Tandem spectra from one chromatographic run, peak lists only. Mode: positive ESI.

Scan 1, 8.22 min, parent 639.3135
(583.2482, 100) (527.1857, 32) (582.2450, 23) (526.1833, 15) (639.3115, 14) (293.1377, 8) (394.0889, 7) (395.0909, 6) (279.1217, 6) (488.4306, 4) (444.4041, 4) (400.3781, 4) (571.2543, 4) (393.0859, 3).

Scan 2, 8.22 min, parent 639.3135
(583.3239, 100) (582.3456, 20) (571.3552, 18) (621.4468, 10) (555.4254, 8) (581.4932, 7) (499.2765, 5) (513.2691, 4) (569.3337, 3) (527.3260, 3).

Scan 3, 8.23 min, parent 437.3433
(419.3698, 100) (381.3641, 78) (363.3643, 60) (345.3336, 20) (191.1095, 16) (335.3388, 16) (401.3133, 12) (409.3807, 10) (399.3221, 9) (407.4803, 7) (229.1793, 7) (317.3241, 7) (283.2026, 5) (192.0892, 5).

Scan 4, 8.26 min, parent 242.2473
(224.2513, 100) (187.1097, 29) (223.1927, 18) (234.1457, 16) (171.8725, 13) (171.1491, 11) (206.1443, 10) (207.1227, 10) (71.1056, 9) (144.0721, 9) (199.1771, 9) (198.1093, 6) (227.0798, 6).

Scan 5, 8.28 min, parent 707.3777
(639.3158, 100) (689.4942, 38) (605.3405, 19) (619.3696, 18) (651.3018, 17) (571.3129, 16) (583.2728, 15) (567.2642, 12) (581.3409, 9) (688.7795, 8) (555.2185, 7) (499.2354, 6) (623.3484, 5) (594.5237, 5).

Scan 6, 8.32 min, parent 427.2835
(303.1568, 100) (409.3459, 55) (359.2169, 31) (371.2282, 21) (357.2120, 12) (391.3115, 5) (381.3775, 5) (301.2506, 4).

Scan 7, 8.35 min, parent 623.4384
(565.3680, 100) (547.3685, 85) (605.3791, 57) (555.4460, 12) (479.3351, 12) (587.5239, 8) (567.2504, 7) (554.4721, 6) (499.3280, 4) (566.0548, 4) (537.4566, 4) (606.4492, 4) (595.1314, 3) (539.3454, 3).

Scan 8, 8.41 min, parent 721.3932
(653.3469, 100) (581.3268, 57) (703.5229, 45) (619.4103, 45) (665.3429, 28) (637.3651, 23) (597.3515, 23) (513.2530, 18) (585.3481, 16) (702.7352, 12) (569.3178, 10) (635.3763, 6) (651.5447, 6) (685.5914, 4).

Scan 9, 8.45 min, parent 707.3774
(639.4692, 100) (689.5807, 62) (605.3614, 30) (651.4266, 26) (571.3898, 22) (619.4114, 20) (638.8005, 17) (583.3898, 17) (688.7081, 17) (567.3978, 16) (594.5815, 16) (581.3145, 13) (555.3632, 10) (623.4651, 9).

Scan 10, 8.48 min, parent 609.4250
(551.4147, 100) (591.4579, 30) (550.7964, 12) (465.2851, 11) (590.6161, 7) (541.4664, 5) (496.3676, 5) (533.4457, 4) (573.4413, 4).

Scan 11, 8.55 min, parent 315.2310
(241.1383, 100) (297.2976, 70) (191.1442, 45) (296.2731, 43) (259.1169, 39) (245.0579, 31) (219.1688, 22) (231.0544, 20) (187.1422, 19) (227.1125, 14) (184.9622, 14) (269.2406, 13) (125.1439, 12) (283.1916, 12).

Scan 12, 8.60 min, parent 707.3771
(639.4337, 100) (689.5483, 54) (571.3492, 49) (605.3611, 28) (651.3527, 23) (619.4303, 19) (594.5525, 17) (583.3536, 17) (567.3607, 15) (638.6992, 15) (688.6709, 13) (581.3156, 12) (463.4314, 11) (623.4222, 11).

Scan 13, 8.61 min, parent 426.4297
(408.3808, 100) (132.0955, 92) (409.3610, 19) (394.4413, 14) (390.3813, 10) (370.2850, 9) (391.3658, 7) (304.2302, 7) (398.4387, 6) (410.3831, 4) (356.2685, 4) (411.3147, 4) (366.2905, 4) (303.1486, 3).

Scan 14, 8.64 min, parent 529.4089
(511.4326, 100) (437.4597, 90) (455.4545, 50) (381.4185, 25) (472.4401, 9) (473.4173, 9) (399.3921, 4) (363.3828, 4) (512.1708, 3).

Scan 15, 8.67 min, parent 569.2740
(513.2639, 100) (551.4561, 94) (501.3726, 56) (293.1005, 42) (359.2292, 41) (550.4163, 29) (481.4130, 25) (500.3723, 23) (365.2471, 20) (483.4103, 16) (499.4519, 15) (261.1038, 14) (533.4374, 10) (347.2355, 10).

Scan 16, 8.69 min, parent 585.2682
(567.4449, 100) (359.2028, 59) (293.1115, 57) (566.4707, 41) (517.3713, 36) (501.2628, 28) (516.4118, 25) (499.3761, 23) (279.1017, 17) (549.4725, 10) (277.1644, 10) (461.3481, 9) (460.3292, 8) (568.4529, 8).

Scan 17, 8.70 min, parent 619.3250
(343.2208, 100) (563.3572, 77) (409.2917, 46) (601.4989, 43) (493.3823, 40) (495.3292, 35) (551.4457, 30) (261.1153, 8) (549.5576, 7) (600.5243, 6) (583.4656, 5) (287.2177, 4) (481.3264, 4) (561.3880, 4).

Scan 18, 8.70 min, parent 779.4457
(721.4590, 100) (653.3858, 86) (761.6037, 78) (760.7437, 33) (619.3728, 25) (720.7301, 18) (711.5659, 17) (710.4716, 16) (743.6359, 14) (722.5912, 11) (723.5320, 10) (569.3986, 7) (585.3865, 7) (581.2375, 6).

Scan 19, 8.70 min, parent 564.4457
(546.4417, 100) (496.3905, 85) (529.5528, 58) (497.4338, 39) (547.4821, 27) (495.4456, 23) (478.3602, 14) (441.3528, 14) (480.4753, 11) (494.3749, 11) (528.6049, 10) (424.3190, 10) (360.2327, 9) (440.3972, 9).

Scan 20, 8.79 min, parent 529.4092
(511.4597, 100) (437.4072, 91) (455.4247, 52) (381.3491, 25) (399.3056, 5) (473.4221, 4) (510.8384, 4) (363.4448, 3).

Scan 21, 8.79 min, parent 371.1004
(266.9990, 100) (355.0697, 95) (285.0093, 78) (315.1593, 31) (147.0805, 12) (281.0508, 11) (259.0965, 10) (247.0963, 10) (149.0447, 7) (339.0390, 5) (299.0612, 4) (353.1686, 3).

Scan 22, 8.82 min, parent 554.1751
(362.2042, 100) (361.2003, 80) (344.1936, 25) (343.1901, 17) (285.1473, 16) (286.1528, 12) (332.1950, 9) (221.0803, 8) (342.2131, 8) (430.2654, 8) (277.1448, 8) (360.2236, 7) (359.2199, 7) (331.1902, 7).

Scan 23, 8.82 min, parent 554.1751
(485.3948, 100) (486.3701, 90) (429.3098, 35) (430.3011, 28) (536.4478, 26) (361.2068, 23) (417.2948, 23) (535.4380, 21) (418.3323, 19) (362.1821, 13) (484.5169, 12) (359.2541, 12) (341.2504, 8) (360.2775, 7).

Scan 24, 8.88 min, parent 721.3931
(653.3148, 100) (619.3859, 47) (703.4910, 45) (581.3311, 28) (665.3300, 22) (585.3359, 17) (597.2920, 13) (637.4045, 13) (569.3311, 13) (702.7212, 12) (513.2863, 10) (635.4179, 6) (685.5480, 5) (663.5693, 4).

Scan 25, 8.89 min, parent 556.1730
(539.4513, 100) (538.4022, 82) (507.5453, 54) (537.4125, 38) (521.4211, 37) (495.3262, 37) (496.3495, 30) (488.3625, 22) (487.3235, 21) (520.4756, 14) (475.4155, 13) (489.4854, 12) (457.3343, 11) (373.1537, 11).

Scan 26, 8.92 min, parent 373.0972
(357.0669, 100) (268.9956, 71) (287.0063, 54) (135.0621, 51) (289.1430, 36) (235.0958, 21) (355.1892, 21) (285.0085, 15) (267.9993, 13) (266.9992, 10) (269.0500, 9) (217.0844, 9) (284.2656, 8) (324.3290, 7).

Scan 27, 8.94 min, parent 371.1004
(266.9985, 100) (355.0693, 91) (285.0089, 84) (281.0506, 10) (247.0959, 9) (149.0446, 7) (299.0597, 5) (339.0393, 5) (268.9761, 4) (315.1608, 4).

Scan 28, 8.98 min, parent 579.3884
(561.4525, 100) (511.3682, 94) (493.3530, 30) (560.5947, 21) (369.2230, 19) (455.3679, 16) (443.2574, 13) (425.3722, 10) (509.3301, 10) (387.3296, 10) (543.4699, 9) (477.3799, 9) (357.2337, 8) (427.3134, 7).

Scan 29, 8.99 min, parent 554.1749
(537.4918, 100) (486.3937, 73) (487.3709, 69) (495.3517, 67) (536.6198, 59) (485.5186, 24) (430.3088, 19) (499.4108, 19) (519.4107, 14) (431.3909, 13) (511.4896, 12) (167.0264, 12) (318.2986, 11) (513.2336, 11).

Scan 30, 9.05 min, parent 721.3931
(653.4396, 100) (619.4127, 58) (703.5045, 51) (581.2918, 26) (585.3286, 25) (637.3364, 23) (665.4228, 21) (569.3036, 19) (652.7972, 14) (702.7440, 14) (597.3193, 13) (513.3347, 11) (635.5119, 7) (663.5402, 6).

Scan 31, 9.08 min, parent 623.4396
(565.3896, 100) (605.4181, 38) (567.4924, 5) (479.4999, 5) (510.4567, 4) (555.4293, 4) (587.5647, 3) (579.5958, 3).

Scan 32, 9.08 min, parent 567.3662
(375.1784, 100) (567.3609, 89) (293.1379, 73) (374.2032, 64) (373.2001, 52) (363.1793, 47) (413.2278, 37) (355.1898, 33) (481.2907, 27) (499.2971, 26) (275.1270, 26) (431.2387, 26) (549.2756, 25) (495.3091, 25).

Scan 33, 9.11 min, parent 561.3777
(176.9815, 100) (144.9445, 17) (543.3900, 15) (251.0573, 9) (493.3763, 6) (487.4286, 3).

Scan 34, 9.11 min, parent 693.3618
(625.3882, 100) (675.5090, 98) (605.3853, 81) (637.3293, 40) (674.5754, 39) (569.3036, 22) (567.3100, 17) (624.5978, 16) (657.4966, 13) (635.5538, 12) (623.4608, 9) (557.3383, 9) (607.4624, 8) (499.2921, 8).

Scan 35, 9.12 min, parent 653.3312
(585.4413, 100) (635.5002, 96) (569.3729, 50) (597.3522, 50) (513.2589, 34) (634.5970, 23) (584.4448, 20) (551.2272, 13) (595.4766, 12) (506.3149, 11) (617.5170, 11) (625.5807, 9) (583.5390, 9) (359.2314, 8).

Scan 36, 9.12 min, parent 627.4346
(609.4041, 100) (569.3936, 84) (591.6023, 9) (571.3603, 7) (559.4323, 7) (610.4183, 5) (543.4135, 4) (371.2849, 3) (599.5677, 3) (595.5605, 3).

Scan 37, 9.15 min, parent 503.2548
(133.0406, 100) (485.3861, 29) (484.4663, 10) (369.1186, 10) (186.9789, 7) (444.3478, 7) (467.3945, 5) (486.3553, 5) (435.2802, 4) (447.2726, 4) (147.0811, 4) (204.9875, 3) (426.4400, 3) (243.2138, 3).

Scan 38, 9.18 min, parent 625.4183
(607.4780, 100) (567.4612, 63) (569.3116, 30) (557.3159, 26) (589.4570, 16) (566.7145, 16) (606.5248, 16) (499.3529, 13) (556.5135, 8) (593.5096, 7) (549.3113, 7) (597.4650, 6) (565.4874, 6) (608.3821, 6).

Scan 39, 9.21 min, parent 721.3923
(653.3749, 100) (619.4315, 40) (703.5569, 39) (585.4518, 27) (581.4202, 19) (665.4380, 14) (637.4861, 14) (597.3547, 13) (702.6570, 13) (513.2807, 12) (569.3792, 9) (635.3907, 6) (663.5112, 6) (685.5558, 4).

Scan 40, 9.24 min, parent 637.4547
(561.3955, 100) (579.4299, 21) (493.3236, 20) (619.5192, 12) (425.3326, 6) (569.3902, 5) (303.1418, 4) (427.2874, 3) (581.3381, 3).

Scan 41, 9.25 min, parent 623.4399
(565.3975, 100) (605.5430, 42) (555.4778, 8) (604.8314, 7) (524.4824, 6) (587.6232, 5) (567.4068, 5) (579.5048, 5) (497.2592, 5) (479.4695, 4) (367.2766, 4) (563.7181, 3).

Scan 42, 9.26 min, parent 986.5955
(928.6863, 100) (968.5720, 89) (162.1286, 55) (164.8533, 51) (679.7116, 50) (166.9876, 49) (196.0746, 49) (352.9529, 48) (643.2822, 48) (337.9500, 47) (452.5286, 47) (224.9479, 46) (541.1109, 45) (745.4449, 44).

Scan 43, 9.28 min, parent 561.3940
(493.3422, 100) (543.4799, 42) (425.3407, 35) (177.0231, 32) (303.1389, 21) (369.2366, 15) (437.3360, 15) (427.2835, 10) (542.5143, 9) (491.3401, 9) (505.3476, 7) (423.2797, 7) (371.2671, 5) (145.0238, 4).

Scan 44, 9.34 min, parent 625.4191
(607.5170, 100) (567.3950, 48) (557.2714, 20) (589.3671, 15) (606.5141, 13) (569.3600, 10) (579.4584, 6) (565.5750, 6) (499.3108, 5) (523.4119, 5) (526.5063, 5) (541.3998, 5) (608.5682, 4) (597.5710, 4).

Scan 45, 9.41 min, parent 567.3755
(375.2156, 100) (357.2052, 20) (285.1481, 16) (341.2108, 13) (359.2209, 12) (443.2783, 9) (291.1584, 8) (303.1589, 7) (135.1166, 6) (345.2051, 6) (235.0960, 6) (273.1477, 5) (431.2785, 5) (429.2628, 5).

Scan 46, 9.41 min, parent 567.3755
(499.3896, 100) (443.3275, 35) (549.4470, 26) (431.3265, 20) (498.4995, 16) (375.2870, 14) (359.2789, 8) (523.5096, 7) (548.5601, 7) (481.3843, 7) (341.2686, 6) (497.4202, 6) (511.4644, 4) (363.2426, 4).

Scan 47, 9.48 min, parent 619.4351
(493.3831, 100) (495.3740, 88) (551.3834, 62) (601.5032, 31) (563.3715, 29) (347.1894, 22) (415.3179, 20) (549.4615, 12) (343.2182, 9) (583.5921, 4) (291.1251, 4) (345.2273, 3) (483.3807, 3) (533.4246, 3).

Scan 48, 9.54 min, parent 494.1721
(240.2318, 100) (258.2420, 19) (466.3878, 15) (195.1373, 12) (240.2682, 7) (109.1007, 5) (135.1164, 4) (476.4185, 4) (383.2255, 4) (290.1486, 3) (95.0854, 3).

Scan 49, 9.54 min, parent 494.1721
(476.4047, 100) (240.2162, 51) (466.3748, 28) (475.4883, 19) (477.3568, 17) (426.2733, 13) (438.3802, 11) (458.5024, 11) (459.4656, 9) (436.4216, 4) (457.4278, 4) (445.0502, 4) (450.4423, 4) (290.1035, 4).

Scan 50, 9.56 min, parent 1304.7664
(1176.7706, 100) (1004.1528, 20) (1096.6412, 19) (979.9741, 18) (480.6955, 18) (616.4146, 17) (677.9191, 17) (1078.9338, 17) (1051.5453, 16) (1213.8206, 16) (341.0518, 16) (836.5807, 16) (1301.7965, 16) (270.0155, 16).

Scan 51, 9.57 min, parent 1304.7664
(1173.7275, 100) (1045.8042, 53) (1286.9375, 45) (1177.0394, 22) (1074.7744, 20) (927.7719, 18) (1286.0833, 12) (780.6453, 12) (1272.9009, 11) (1260.0154, 10) (914.6395, 9) (1172.6847, 8) (1287.7349, 6) (1260.9878, 5).

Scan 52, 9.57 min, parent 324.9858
(307.2404, 100) (306.2120, 29) (289.1990, 21) (269.2067, 13) (297.2755, 12) (279.3087, 10) (97.0984, 8) (296.3393, 8) (237.1882, 8) (177.2026, 7) (149.1001, 7) (95.1265, 7) (254.3170, 7) (227.1116, 6).

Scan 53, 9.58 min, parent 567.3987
(499.4111, 100) (498.4720, 43) (549.4711, 23) (443.3524, 22) (431.3871, 18) (497.4892, 11) (375.3088, 10) (548.4847, 8) (430.3978, 8) (359.3092, 7) (442.3819, 5) (481.4262, 5) (511.4395, 5) (374.3019, 5).

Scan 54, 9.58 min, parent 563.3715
(563.3759, 100) (495.3098, 89) (439.2474, 72) (371.1845, 51) (355.1898, 47) (545.3629, 35) (307.1535, 33) (291.1583, 32) (427.2462, 30) (409.2360, 29) (289.1433, 26) (421.2366, 26) (133.1010, 23) (393.2421, 22).

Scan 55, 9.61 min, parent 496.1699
(478.4510, 100) (479.4992, 39) (428.2922, 19) (477.4726, 13) (440.3893, 12) (460.4915, 12) (412.4170, 11) (452.4995, 8) (450.4744, 7) (394.3338, 7) (436.2751, 6) (383.2895, 6) (461.3803, 5) (426.2907, 5).

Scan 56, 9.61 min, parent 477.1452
(459.4342, 100) (441.3788, 17) (421.3701, 10) (442.5324, 10) (393.3517, 9) (431.4383, 6) (435.4057, 6) (449.4025, 6) (409.3708, 6) (419.2916, 5) (460.3371, 4) (395.1816, 4) (391.2952, 4) (367.3021, 4).

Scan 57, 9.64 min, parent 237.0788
(219.2548, 100) (195.1573, 52) (155.1362, 26) (201.1736, 22) (109.1297, 18) (167.1186, 17) (193.1554, 15) (164.9779, 13) (209.1903, 10) (173.1550, 7) (180.0861, 6) (175.1762, 5) (179.1753, 5) (177.0961, 4).

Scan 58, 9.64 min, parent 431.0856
(343.0315, 100) (341.0710, 14) (342.0735, 13) (413.4005, 7) (361.0509, 7).

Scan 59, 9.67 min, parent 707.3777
(639.3452, 100) (619.4171, 54) (605.3876, 52) (689.5342, 35) (651.3990, 26) (583.2810, 18) (688.7773, 14) (581.3347, 9) (567.3503, 9) (571.3398, 9) (623.4879, 8) (499.3157, 6) (621.4788, 5) (671.5946, 4).

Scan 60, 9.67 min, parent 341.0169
(324.9763, 100) (322.2600, 39) (323.2081, 28) (267.2738, 22) (298.2701, 11) (285.2063, 9) (269.1996, 6) (312.3813, 6) (280.3151, 5) (299.2834, 5) (313.3554, 4) (221.0829, 4) (266.2592, 4) (327.0509, 3).

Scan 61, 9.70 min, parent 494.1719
(476.4602, 100) (240.2690, 77) (466.4721, 44) (477.4366, 39) (475.2762, 16) (458.4396, 13) (438.4195, 13) (258.2645, 9) (462.5514, 9) (409.1779, 8) (449.4941, 7) (391.2849, 6) (426.1976, 6) (353.3517, 5).

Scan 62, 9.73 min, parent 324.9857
(307.2733, 100) (254.2039, 65) (289.3027, 20) (297.2157, 16) (255.2559, 15) (269.1501, 14) (306.2783, 13) (257.2268, 10) (239.1847, 10) (282.9785, 10) (256.2399, 9) (227.2445, 9) (265.2958, 8) (279.2144, 8).

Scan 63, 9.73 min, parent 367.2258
(349.2212, 100) (293.0990, 36) (311.0941, 28) (255.0229, 22) (237.0142, 19) (339.2417, 16) (325.0868, 12) (283.0974, 11) (348.2978, 6) (335.3086, 5) (309.2293, 4) (227.0847, 3) (269.2067, 3).

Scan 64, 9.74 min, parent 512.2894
(494.4500, 100) (484.3792, 59) (493.4228, 33) (456.4120, 19) (495.4585, 18) (444.3395, 13) (483.4685, 11) (476.5210, 10) (468.5030, 9) (466.4188, 9) (255.1742, 8) (427.4091, 7) (442.5124, 6) (307.1540, 6).

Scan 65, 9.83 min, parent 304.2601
(286.2334, 100) (248.1351, 62) (285.2549, 61) (268.1391, 39) (247.1483, 37) (153.1479, 34) (276.1393, 31) (258.2918, 28) (219.1327, 26) (123.1442, 26) (176.9776, 21) (243.2549, 19) (257.2300, 17) (141.1767, 17).

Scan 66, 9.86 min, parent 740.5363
(459.2623, 100) (722.6220, 18) (721.5916, 8) (403.2064, 7).

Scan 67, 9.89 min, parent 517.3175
(499.4271, 100) (498.5749, 29) (449.3442, 21) (461.3380, 11) (481.4568, 11) (458.4606, 8) (448.4934, 8) (473.4531, 8) (431.2290, 7) (433.3444, 6) (447.3396, 6) (471.5572, 6) (457.5503, 6) (377.1998, 6).

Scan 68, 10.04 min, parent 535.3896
(517.4161, 100) (467.3354, 72) (176.9790, 52) (177.9852, 46) (179.0259, 21) (516.7047, 15) (479.4097, 13) (411.2866, 11) (399.2618, 11) (499.5240, 11) (341.2362, 8) (465.3174, 7) (343.2669, 7) (145.0330, 6).

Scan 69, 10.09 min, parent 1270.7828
(1139.8256, 100) (1253.1522, 77) (1045.7666, 55) (1040.8534, 30) (1238.9451, 24) (893.7085, 22) (1235.0844, 21) (1252.2256, 15) (1140.6895, 10) (746.6631, 8) (1217.2136, 7) (1205.3181, 7) (1206.8051, 6) (1201.7708, 6).

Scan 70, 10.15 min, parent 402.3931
(384.2648, 100) (385.2590, 69) (347.1969, 21) (346.1843, 16) (318.2121, 9) (367.3227, 8) (277.1501, 6) (342.2880, 6) (366.3040, 6) (386.2400, 6) (356.3182, 6) (358.2772, 5) (276.2231, 5) (374.2024, 5).

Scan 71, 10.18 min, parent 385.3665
(367.2567, 100) (324.3153, 69) (329.2576, 23) (353.2892, 21) (341.1162, 13) (261.1002, 12) (243.1559, 11) (349.2743, 11) (259.0618, 11) (368.2635, 10) (315.2848, 10) (343.1625, 8) (317.1993, 8) (339.4050, 7).

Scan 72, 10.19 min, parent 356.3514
(356.3475, 100) (324.2058, 99) (295.3392, 86) (338.2817, 46) (267.2354, 28) (339.3534, 21) (300.1442, 16) (299.1641, 12) (280.2686, 7) (310.2718, 6) (282.3164, 5) (281.3216, 4) (235.1509, 4) (296.3221, 4).

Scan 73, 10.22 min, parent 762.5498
(482.4456, 100) (744.6821, 56) (281.1362, 34) (526.4956, 16) (743.6757, 12) (594.4733, 12) (195.0793, 11) (492.4736, 10) (478.4541, 7) (726.7153, 6) (605.5543, 6) (167.0749, 4) (508.5198, 4) (649.5837, 4).

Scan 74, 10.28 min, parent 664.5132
(551.4630, 100) (646.5657, 71) (550.4155, 34) (533.4868, 15) (245.1312, 14) (645.5878, 13) (647.5234, 11) (596.4938, 10) (628.5565, 10) (608.3978, 8) (532.4766, 8) (420.2910, 8) (246.2202, 6) (620.5930, 6).

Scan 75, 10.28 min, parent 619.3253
(343.2176, 100) (563.3158, 49) (601.5226, 33) (551.4475, 19) (409.2925, 15) (495.4018, 11) (493.3706, 9) (329.1972, 8) (600.7693, 7) (277.1206, 5) (583.6065, 5) (261.1163, 4) (287.1524, 4) (483.4364, 3).

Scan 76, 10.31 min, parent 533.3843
(177.0176, 100) (465.3464, 50) (515.4578, 46) (514.6271, 10) (144.9772, 7) (477.4001, 5) (497.5612, 4) (409.3692, 4) (463.3649, 4) (516.4978, 3).

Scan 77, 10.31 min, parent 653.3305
(551.4173, 100) (635.5282, 93) (585.4291, 86) (597.3099, 77) (569.3058, 66) (513.2860, 54) (565.4706, 50) (293.0865, 36) (483.3327, 32) (634.6485, 27) (529.4019, 23) (349.1996, 21) (497.4668, 19) (361.1832, 19).

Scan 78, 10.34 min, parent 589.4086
(177.0117, 100) (144.9430, 14) (571.5100, 11) (251.0380, 5) (570.5526, 5) (409.4208, 4) (515.4294, 4).

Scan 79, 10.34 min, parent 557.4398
(539.5108, 100) (465.4743, 79) (483.4970, 46) (409.4150, 21) (538.6744, 7) (391.4362, 5) (501.3115, 5) (427.3697, 4).

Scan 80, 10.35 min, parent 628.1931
(610.5103, 100) (609.5147, 73) (592.5771, 12) (371.1512, 12) (611.4382, 9) (591.4469, 9) (277.2488, 8) (593.3606, 6) (560.4316, 6) (583.5821, 6) (445.1006, 5) (572.3755, 5) (565.3936, 5) (599.6270, 5).

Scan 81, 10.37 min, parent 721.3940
(619.3553, 100) (653.4139, 78) (703.5030, 31) (665.5068, 20) (581.2744, 17) (597.2440, 11) (637.3763, 11) (652.7899, 10) (513.2281, 9) (702.6216, 8) (569.3892, 7) (585.3516, 7) (635.4028, 6) (685.5122, 4).

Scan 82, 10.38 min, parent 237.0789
(219.1803, 100) (181.0861, 14) (191.2061, 11) (123.0987, 9) (85.0986, 8) (195.1267, 8) (149.1193, 6) (179.1404, 6) (163.0804, 5) (136.0828, 5) (201.1949, 4) (130.1085, 4).

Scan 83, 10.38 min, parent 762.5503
(762.5511, 100) (195.1378, 36) (281.1745, 26) (167.1065, 12) (115.0751, 9) (526.4093, 5) (482.3839, 5) (478.3885, 3) (594.3633, 3) (177.1273, 2) (237.1485, 2) (492.4052, 2) (137.0960, 2) (219.1377, 2).

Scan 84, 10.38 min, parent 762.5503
(482.4067, 100) (281.1110, 55) (744.6273, 36) (594.4864, 18) (526.4572, 16) (195.0583, 16) (492.4383, 9) (478.4337, 8) (605.5256, 7) (743.6404, 7) (167.0732, 6) (508.5889, 4) (726.6690, 4) (745.5696, 3).

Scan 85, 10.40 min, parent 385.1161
(163.0602, 100) (281.0505, 27) (299.0611, 10) (181.0708, 10) (149.0446, 6) (237.0788, 5) (147.0654, 4) (297.0458, 4).

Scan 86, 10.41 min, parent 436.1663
(387.1317, 100) (419.3013, 25) (239.0630, 16) (417.4580, 15) (237.0356, 10) (238.1497, 6).

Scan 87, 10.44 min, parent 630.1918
(612.5270, 100) (611.5829, 36) (595.0443, 18) (373.1942, 10) (371.0977, 10) (447.0680, 9) (613.4806, 9) (572.4684, 7) (223.2130, 7) (593.7795, 6) (584.6449, 5) (602.6755, 5) (567.3653, 5) (562.6382, 5).

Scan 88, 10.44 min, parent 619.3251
(343.2050, 100) (601.5154, 60) (563.3264, 57) (551.4218, 38) (493.3871, 30) (495.3667, 28) (409.2729, 16) (329.1847, 8) (583.4571, 8) (600.5367, 7) (483.3553, 6) (549.4290, 5) (289.1288, 5) (347.0966, 5).

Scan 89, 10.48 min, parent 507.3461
(439.3054, 100) (489.4076, 39) (371.2207, 14) (383.1510, 8) (315.1442, 8) (471.4624, 6) (488.5366, 5) (249.0317, 4).

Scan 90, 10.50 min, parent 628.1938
(610.5366, 100) (609.6260, 44) (371.0796, 41) (593.2155, 24) (223.1004, 19) (611.4568, 15) (445.1702, 14) (355.1721, 12) (592.4995, 11) (572.2531, 9) (504.1291, 6) (591.6051, 6) (583.5749, 5) (595.5447, 4).

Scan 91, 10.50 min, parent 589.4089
(177.0240, 100) (571.5197, 19) (144.9713, 16) (570.5165, 7) (251.0191, 5) (515.5117, 3) (531.3700, 3).

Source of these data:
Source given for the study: soil microbial community
Acquired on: LTQ Orbitrap Velos Pro
Method: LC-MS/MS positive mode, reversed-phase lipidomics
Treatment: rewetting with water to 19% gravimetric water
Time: 20 min after wet-up
Material: arid grassland soil
Study: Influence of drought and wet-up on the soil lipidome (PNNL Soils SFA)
